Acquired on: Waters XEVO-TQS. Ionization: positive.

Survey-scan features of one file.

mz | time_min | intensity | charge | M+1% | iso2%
252.276 | 6.88 | 4.6e7 | - | - | -
265.722 | 6.88 | 3.4e7 | - | - | -
615.941 | 6.88 | 3.3e7 | - | - | -
253.876 | 6.88 | 3.3e7 | - | - | -
265.914 | 6.88 | 3.3e7 | - | - | -
147.578 | 6.88 | 3.2e7 | - | - | -
616.197 | 6.88 | 3.2e7 | - | - | -
784.248 | 6.88 | 3.2e7 | - | - | -
267.835 | 6.88 | 3.2e7 | - | - | -
616.133 | 6.88 | 3.1e7 | - | - | -
251.507 | 6.88 | 3.0e7 | - | - | -
268.156 | 6.88 | 3.0e7 | - | - | -
254.261 | 6.88 | 2.9e7 | - | - | -
267.579 | 6.88 | 2.9e7 | - | - | -
265.978 | 6.88 | 2.8e7 | - | - | -
616.069 | 6.88 | 2.8e7 | - | - | -
616.261 | 6.88 | 2.8e7 | - | - | -
147.770 | 6.88 | 2.8e7 | - | - | -
615.877 | 6.88 | 2.8e7 | - | - | -
784.184 | 6.88 | 2.7e7 | - | - | -
784.696 | 6.88 | 2.6e7 | - | - | -
615.749 | 6.88 | 2.6e7 | - | - | -
784.056 | 6.88 | 2.6e7 | - | - | -
616.005 | 6.88 | 2.6e7 | - | - | -
147.834 | 6.88 | 2.6e7 | - | - | -
616.325 | 6.88 | 2.6e7 | - | - | -
148.218 | 6.88 | 2.4e7 | - | - | -
615.813 | 6.88 | 2.4e7 | - | - | -
616.453 | 6.88 | 2.3e7 | - | - | -
616.390 | 6.88 | 2.2e7 | - | - | -
616.582 | 6.88 | 2.1e7 | - | - | -
616.646 | 6.88 | 2.1e7 | - | - | -
785.400 | 6.88 | 2.0e7 | - | - | -
251.571 | 6.92 | 4.0e7 | - | - | -
497.181 | 6.98 | 1.3e8 | - | - | -
499.422 | 6.98 | 1.3e8 | - | - | -
521.958 | 6.98 | 1.3e8 | - | - | -
499.358 | 6.98 | 1.3e8 | - | - | -
499.550 | 6.98 | 1.3e8 | - | - | -
499.486 | 6.98 | 1.3e8 | - | - | -
499.742 | 6.98 | 1.3e8 | - | - | -
521.125 | 6.98 | 1.3e8 | - | - | -
495.708 | 6.98 | 1.3e8 | - | - | -
499.678 | 6.98 | 1.3e8 | - | - | -
499.614 | 6.98 | 1.3e8 | - | - | -
520.997 | 6.98 | 1.3e8 | - | - | -
499.166 | 6.98 | 1.2e8 | - | - | -
849.738 | 7.02 | 1.3e8 | - | - | -
849.866 | 7.02 | 1.3e8 | - | - | -
761.714 | 7.02 | 1.3e8 | - | - | -
805.758 | 7.02 | 1.3e8 | - | - | -
805.822 | 7.02 | 1.3e8 | - | - | -
522.022 | 7.02 | 1.3e8 | - | - | -
522.086 | 7.02 | 1.3e8 | - | - | -
850.122 | 7.02 | 1.3e8 | - | - | -
847.818 | 7.02 | 1.2e8 | - | - | -
805.886 | 7.02 | 1.2e8 | - | - | -
806.078 | 7.02 | 1.2e8 | - | - | -
805.950 | 7.02 | 1.1e8 | - | - | -
806.206 | 7.02 | 1.0e8 | - | - | -
806.334 | 7.02 | 9.2e7 | - | - | -
806.398 | 7.02 | 8.1e7 | - | - | -
806.462 | 7.02 | 7.8e7 | - | - | -
806.526 | 7.02 | 7.0e7 | - | - | -
806.590 | 7.02 | 6.2e7 | - | - | -
717.861 | 7.05 | 1.3e8 | - | - | -
761.778 | 7.05 | 1.3e8 | - | - | -
717.989 | 7.05 | 1.3e8 | - | - | -
761.842 | 7.05 | 1.3e8 | - | - | -
717.925 | 7.05 | 1.3e8 | - | - | -
761.906 | 7.05 | 1.2e8 | - | - | -
762.034 | 7.05 | 1.2e8 | - | - | -
718.053 | 7.05 | 1.2e8 | - | - | -
718.117 | 7.05 | 1.2e8 | - | - | -
762.098 | 7.05 | 1.1e8 | - | - | -
761.970 | 7.05 | 1.1e8 | - | - | -
718.181 | 7.05 | 1.1e8 | - | - | -
762.162 | 7.05 | 1.0e8 | - | - | -
762.226 | 7.05 | 9.6e7 | - | - | -
522.278 | 7.09 | 1.3e8 | - | - | -
522.150 | 7.09 | 1.3e8 | - | - | -
522.214 | 7.09 | 1.3e8 | - | - | -
522.406 | 7.09 | 1.3e8 | - | - | -
522.342 | 7.09 | 1.2e8 | - | - | -
522.470 | 7.09 | 1.1e8 | - | - | -
145.529 | 7.15 | 9.1e7 | - | - | -
144.312 | 7.15 | 5.9e7 | - | - | -
657.170 | 7.15 | 4.7e7 | - | - | -
657.234 | 7.15 | 4.3e7 | - | - | -
657.298 | 7.15 | 4.0e7 | - | - | -
464.913 | 7.22 | 7.6e7 | - | - | -
464.977 | 7.22 | 7.5e7 | - | - | -
465.041 | 7.22 | 7.3e7 | - | - | -
462.736 | 7.22 | 7.3e7 | - | - | -
462.864 | 7.22 | 7.2e7 | - | - | -
464.593 | 7.22 | 6.9e7 | - | - | -
463.120 | 7.22 | 6.9e7 | - | - | -
462.928 | 7.22 | 6.8e7 | - | - | -
464.657 | 7.22 | 6.7e7 | - | - | -
462.672 | 7.22 | 6.7e7 | - | - | -
